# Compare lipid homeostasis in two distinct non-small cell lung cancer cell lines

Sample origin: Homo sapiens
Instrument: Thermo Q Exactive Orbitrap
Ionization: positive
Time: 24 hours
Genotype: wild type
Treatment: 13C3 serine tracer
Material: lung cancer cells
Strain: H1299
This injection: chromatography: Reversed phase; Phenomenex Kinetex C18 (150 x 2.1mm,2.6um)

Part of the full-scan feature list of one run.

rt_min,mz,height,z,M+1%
12.89,880.5843,3.7e6,1,58
12.89,932.6215,2.3e6,1,49
12.89,536.5029,1.6e6,1,41
12.90,625.5505,5.9e6,1,37
12.90,518.4925,2.5e6,1,43
12.91,655.5650,7.6e6,1,43
12.91,815.5490,3.3e6,1,48
12.91,915.5950,2.2e6,1,68
12.91,813.5437,2.0e6,1,33
12.92,793.5684,7.1e7,1,46
12.92,790.5585,3.8e7,-,-
12.92,791.5619,3.1e7,1,55
12.92,812.5401,2.1e6,-,-
12.94,732.5536,9.0e8,1,45
12.94,1538.1155,1.5e6,-,-
12.95,754.5346,2.7e7,1,42
12.96,1464.1000,2.5e7,1,92
12.97,764.5214,6.0e6,1,60
12.97,857.5878,3.3e6,-,-
12.98,705.5904,1.9e7,1,57
13.00,770.5685,6.9e6,1,52
13.00,856.5844,5.8e6,-,-
13.01,690.5063,1.4e7,1,48
13.01,891.5952,1.8e6,1,45
13.01,631.5653,5.9e6,1,49
13.02,843.5843,5.2e6,1,49
13.02,840.5745,2.7e6,1,79
13.04,734.9604,2.6e6,2,53
13.06,717.5902,6.9e6,1,57
13.06,733.9568,2.9e6,2,92
13.06,681.5807,2.0e6,1,46
13.06,816.5737,1.8e6,-,-
13.07,651.5665,1.3e7,1,43
13.07,1490.1157,4.6e6,1,98
13.08,819.5848,3.0e6,-,-
13.09,758.5693,6.4e8,1,46
13.09,780.5509,2.3e7,1,44
13.09,1516.1313,1.1e7,1,93
13.09,1564.1309,4.1e6,1,92
13.09,828.5505,4.0e6,-,-
